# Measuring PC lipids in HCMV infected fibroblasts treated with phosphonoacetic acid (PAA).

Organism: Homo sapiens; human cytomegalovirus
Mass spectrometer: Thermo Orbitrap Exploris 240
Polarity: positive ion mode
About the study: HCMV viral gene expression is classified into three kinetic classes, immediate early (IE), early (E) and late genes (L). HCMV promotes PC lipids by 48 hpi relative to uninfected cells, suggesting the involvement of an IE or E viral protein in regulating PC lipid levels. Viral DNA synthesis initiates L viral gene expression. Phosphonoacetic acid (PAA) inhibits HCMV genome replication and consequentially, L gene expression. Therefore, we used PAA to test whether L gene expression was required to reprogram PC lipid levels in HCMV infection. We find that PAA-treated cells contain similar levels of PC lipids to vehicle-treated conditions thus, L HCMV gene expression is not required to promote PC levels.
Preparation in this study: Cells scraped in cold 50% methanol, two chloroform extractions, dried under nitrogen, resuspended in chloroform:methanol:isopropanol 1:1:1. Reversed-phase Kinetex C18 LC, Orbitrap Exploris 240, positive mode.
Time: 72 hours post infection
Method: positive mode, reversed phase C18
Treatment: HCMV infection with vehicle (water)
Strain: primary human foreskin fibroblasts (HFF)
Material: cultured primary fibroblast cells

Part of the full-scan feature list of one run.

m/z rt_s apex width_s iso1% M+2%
838.823 789 1.5e5 5 73 -
894.849 789 8.6e4 13 - -
498.243 789 8.1e4 28 - -
1000.926 790 2.5e5 8 59 -
801.724 790 1.6e5 7 67 -
660.614 790 9.8e4 78 - -
318.244 790 9.8e4 5 - -
800.593 790 8.9e4 8 - -
238.167 790 8.0e4 11 - -
531.462 790 7.2e4 10 - -
238.103 790 6.4e4 15 - -
703.636 791 1.9e5 5 49 -
1014.942 791 1.9e5 8 - -
740.728 791 1.8e5 4 - -
994.859 792 1.2e5 4 - -
570.457 792 1.0e5 31 - -
431.238 792 7.5e4 17 - -
864.838 793 2.5e5 6 71 -
948.931 793 1.6e5 6 88 -
934.916 793 1.4e5 4 - -
282.222 793 1.3e5 10 - -
920.900 793 1.2e5 4 59 -
906.885 793 1.1e5 6 - -
1008.896 793 1.0e5 12 - -
614.483 793 1.0e5 16 - -
311.234 793 9.4e4 33 - -
1030.970 793 8.7e4 10 - -
266.223 793 8.0e4 13 - -
536.165 793 7.3e4 15 - -
780.759 794 6.8e5 5 71 22
794.775 794 6.6e5 5 63 19
1119.930 794 1.1e5 4 90 -
1068.989 794 8.8e4 12 - -
738.549 794 7.2e4 5 - -
547.418 794 6.9e4 22 - -
556.255 794 6.2e4 27 - -
310.913 794 6.1e4 13 - -
762.713 795 2.8e5 6 51 -
745.626 795 1.7e5 5 - -
624.847 795 1.2e5 16 - -
907.260 795 9.1e4 13 - -
804.759 795 9.0e4 5 - -
846.803 795 6.3e4 6 - -
800.728 796 2.7e5 6 - -
984.895 796 2.0e5 10 - -
1055.797 796 1.3e5 4 - -
842.775 796 9.9e4 4 - -
685.435 796 9.0e4 24 - -
890.854 796 8.1e4 7 - -
1069.993 797 9.3e4 7 - -
211.193 797 6.7e4 11 - -
482.020 797 6.3e4 10 - -
946.879 798 1.1e5 9 92 -
596.609 798 8.5e4 38 - -
438.379 798 7.1e4 17 - -
970.858 799 1.7e5 5 58 -
985.898 799 1.7e5 10 54 -
920.843 799 1.1e5 6 71 -
732.552 799 7.6e4 5 - -
611.185 799 7.4e4 21 - -
821.190 799 6.9e4 9 - -
972.896 800 1.2e5 8 - -
556.442 800 6.6e4 10 - -
712.486 800 6.4e4 24 - -
792.759 801 7.6e5 7 70 -
834.806 801 5.8e5 6 63 21
806.775 801 4.3e5 6 58 -
755.668 801 3.8e5 8 69 21
820.790 801 3.6e5 8 54 26
1026.943 801 9.6e4 10 60 -
217.107 801 8.1e4 22 - -
908.864 802 2.7e5 6 85 -
992.956 802 2.0e5 6 67 -
950.912 802 1.7e5 4 - -
964.926 802 1.3e5 5 - -
978.938 802 1.2e5 9 59 -
862.648 802 7.4e4 7 - -
443.220 802 7.3e4 12 - -
826.744 803 2.0e5 5 - -
868.790 803 6.5e4 5 - -
990.942 804 1.8e5 9 83 -
946.858 804 9.5e4 8 - -
1011.914 804 9.3e4 14 - -
544.137 804 6.5e4 11 - -
1092.808 805 1.5e5 3 - -
612.182 805 7.5e4 21 - -
934.879 806 7.1e5 7 59 24
1018.972 806 4.1e5 8 57 28
976.927 806 3.0e5 7 77 -
1004.955 806 2.7e5 9 62 -
939.834 806 1.4e5 10 - -
496.420 806 1.0e5 13 - -
778.555 806 9.3e4 18 - -
251.164 806 8.5e4 21 - -
780.759 807 1.1e5 4 - -
738.712 808 1.9e5 6 68 -
707.491 808 8.6e4 36 - -
626.282 808 8.2e4 5 - -
832.790 809 6.6e5 6 74 -
846.806 809 6.2e5 6 62 25
781.683 809 6.1e5 6 62 18
1044.989 809 5.5e5 7 75 30
1002.942 809 5.1e5 7 63 -
1016.957 809 3.2e5 7 88 -
1030.972 809 3.1e5 7 69 32
803.739 809 3.1e5 6 47 -
370.355 809 2.5e5 7 - -
797.657 809 1.7e5 5 - -
324.247 809 1.0e5 61 - -
575.175 809 9.4e4 65 - -
227.206 809 8.5e4 16 - -
236.173 809 7.5e4 26 - -
298.211 809 6.3e4 11 - -
1171.959 810 8.0e4 5 112 -
687.201 810 6.9e4 12 - -
965.851 811 1.5e5 6 56 -
564.426 811 1.0e5 28 - -
738.549 811 8.8e4 15 - -
550.410 811 8.7e4 25 - -
1042.974 812 1.9e5 9 70 -
1056.989 812 1.6e5 8 101 -
991.867 812 9.0e4 4 - -
624.236 812 7.9e4 52 - -
640.662 812 6.4e4 6 - -
1028.958 813 2.6e5 10 75 -
226.217 813 2.0e5 53 - -
765.731 813 1.2e5 6 - -
764.728 813 1.1e5 10 - -
1010.911 813 9.8e4 15 - -
467.493 813 8.5e4 36 - -
394.346 813 8.2e4 24 - -
561.434 813 6.6e4 8 - -
986.911 814 6.8e5 7 67 34
1071.005 814 3.1e5 7 61 35
311.234 814 7.5e4 13 - -
802.744 814 3.9e5 5 - -
230.211 814 9.3e4 15 - -
992.870 814 8.2e4 7 - -
1129.817 814 8.0e4 5 125 -
213.204 814 7.5e4 45 - -
844.791 815 1.6e5 4 - -
948.896 815 1.3e5 5 - -
886.837 815 1.1e5 4 68 -
496.037 815 7.5e4 9 - -
972.873 816 8.1e4 7 - -
964.906 817 1.3e5 4 - -
577.421 817 1.0e5 63 - -
892.870 817 8.8e4 5 - -
907.260 817 8.5e4 12 92 -
1036.926 817 7.2e4 7 - -
922.857 818 3.5e5 6 67 22
1006.952 818 1.3e5 5 - -
768.759 818 1.2e5 5 - -
626.282 818 1.1e5 17 - -
545.439 818 6.8e4 22 - -
975.915 819 1.6e5 7 - -
974.911 819 1.6e5 6 - -
778.590 819 1.0e5 54 - -
211.194 819 8.0e4 19 - -
223.180 819 7.3e4 8 - -
948.873 820 5.2e5 6 93 28
1147.959 820 3.3e5 6 79 31
1492.377 820 3.1e5 5 93 54
1012.926 820 1.8e5 10 78 -
800.594 820 1.3e5 24 - -
918.885 820 1.2e5 6 - -
870.807 820 1.2e5 5 - -
1097.020 820 1.2e5 5 - -
991.930 820 1.1e5 14 - -
610.625 820 1.0e5 26 - -
854.811 820 7.2e4 12 - -
705.421 820 6.7e4 14 - -
773.657 821 4.2e5 6 59 -
828.759 821 4.1e5 5 52 -
735.702 821 1.6e5 4 - -
578.441 821 1.4e5 26 - -
760.585 821 1.1e5 13 - -
592.457 821 9.8e4 49 - -
582.862 821 9.5e4 64 - -
517.446 821 9.4e4 44 - -
596.609 821 9.3e4 15 - -
821.190 821 7.3e4 20 - -
815.585 821 6.2e4 9 - -
574.447 822 8.1e4 17 - -
906.260 822 7.0e4 35 - -
468.389 823 6.8e4 23 - -
240.232 824 8.1e4 40 - -
467.383 824 7.3e4 23 - -
936.895 825 2.8e5 5 73 -
806.757 825 1.7e5 5 - -
497.381 825 7.7e4 9 - -
862.837 826 8.1e5 6 61 22
834.806 826 6.1e5 6 51 -
783.699 826 5.4e5 6 64 -
848.822 826 3.9e5 6 61 -
967.867 826 1.0e5 6 - -
443.219 826 9.8e4 23 - -
687.202 826 7.4e4 24 - -
1007.976 826 6.8e4 5 - -
1020.987 827 1.7e5 6 76 -
